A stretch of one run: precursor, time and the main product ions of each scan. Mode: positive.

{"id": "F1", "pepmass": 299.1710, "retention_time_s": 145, "masses": [107.0849, 110.0981, 137.0243, 145.1030, 154.0872, 164.0841, 199.1163, 281.1596, 284.1747, 299.1715], "heights": [0.07, 0.07, 0.06, 0.07, 0.07, 0.13, 0.10, 0.06, 0.07, 1.00]}

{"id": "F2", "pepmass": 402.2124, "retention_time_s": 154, "masses": [99.0441, 102.0903, 123.1185, 145.0489, 202.1081, 203.1124, 269.0808, 354.2019, 400.2107, 402.2072], "heights": [0.06, 0.08, 0.13, 0.23, 1.00, 0.13, 0.06, 0.09, 0.10, 0.13]}

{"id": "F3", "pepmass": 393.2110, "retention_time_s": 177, "masses": [110.0731, 123.0443, 147.0439, 149.0608, 163.0747, 267.0680, 276.1272, 308.0601, 375.1825, 393.2093], "heights": [0.10, 0.06, 0.06, 0.07, 0.09, 0.10, 0.07, 0.06, 0.07, 1.00]}

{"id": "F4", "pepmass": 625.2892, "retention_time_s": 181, "masses": [140.0710, 148.0756, 182.0815, 287.1405, 455.9874, 477.9927, 540.0078, 558.0189, 622.0304, 623.0342], "heights": [0.03, 0.03, 0.04, 0.08, 0.04, 0.05, 0.14, 0.04, 1.00, 0.27]}

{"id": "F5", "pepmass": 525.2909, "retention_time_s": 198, "masses": [123.0453, 265.1451, 281.1010, 281.1382, 283.1193, 295.1507, 309.1718, 317.1291, 337.0804, 525.2927], "heights": [0.09, 0.09, 0.10, 0.15, 0.09, 0.14, 0.08, 0.12, 0.08, 1.00]}

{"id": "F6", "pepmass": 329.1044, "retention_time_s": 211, "masses": [107.0495, 211.0761, 219.0811, 221.0981, 237.0922, 247.0773, 248.0806, 253.0860, 265.0875, 277.0870], "heights": [0.16, 0.13, 0.22, 0.11, 0.36, 1.00, 0.17, 0.11, 0.26, 0.11]}

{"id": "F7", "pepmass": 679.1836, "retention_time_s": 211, "masses": [311.0955, 343.1705, 347.1595, 348.1627, 349.0701, 350.0748, 351.0864, 352.0903, 353.0996, 369.0989], "heights": [0.04, 0.06, 0.08, 0.05, 0.11, 0.05, 1.00, 0.19, 0.23, 0.07]}

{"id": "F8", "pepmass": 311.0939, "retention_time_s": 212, "masses": [107.0502, 145.0650, 191.0866, 211.0768, 219.0816, 237.0919, 247.0771, 248.0808, 265.0878, 275.0696], "heights": [0.15, 0.08, 0.06, 0.06, 0.16, 0.11, 1.00, 0.17, 0.14, 0.06]}

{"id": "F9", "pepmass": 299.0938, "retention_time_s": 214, "masses": [179.0865, 183.0827, 197.0974, 207.0825, 210.0698, 211.0768, 225.0926, 226.0950, 253.0874, 257.0826], "heights": [0.24, 0.12, 0.18, 0.39, 0.19, 0.25, 1.00, 0.12, 0.74, 0.37]}

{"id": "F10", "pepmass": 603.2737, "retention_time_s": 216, "masses": [227.0607, 245.0722, 246.0757, 263.0825, 264.0843, 281.0937, 415.1669, 416.1713, 417.1721, 433.1799], "heights": [0.24, 0.39, 0.05, 0.58, 0.06, 0.04, 1.00, 0.20, 0.03, 0.05]}

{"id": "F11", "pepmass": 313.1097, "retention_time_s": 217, "masses": [203.0871, 221.0980, 222.1011, 225.0927, 231.0824, 232.0863, 235.0771, 249.0929, 250.0960, 253.0877], "heights": [0.05, 0.28, 0.05, 0.19, 0.39, 0.09, 0.07, 1.00, 0.16, 0.05]}

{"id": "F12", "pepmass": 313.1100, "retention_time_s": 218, "masses": [203.0869, 207.0822, 219.0814, 221.0979, 225.0930, 231.0823, 232.0868, 235.0782, 249.0931, 250.0961], "heights": [0.06, 0.05, 0.05, 0.31, 0.19, 0.47, 0.10, 0.07, 1.00, 0.15]}

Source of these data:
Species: Ceratotherium simum simum
Mass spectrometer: maXis
Preparation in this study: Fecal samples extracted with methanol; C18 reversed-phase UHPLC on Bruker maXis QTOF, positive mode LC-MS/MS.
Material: feces
Method: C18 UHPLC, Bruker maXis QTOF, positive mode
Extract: methanol
Data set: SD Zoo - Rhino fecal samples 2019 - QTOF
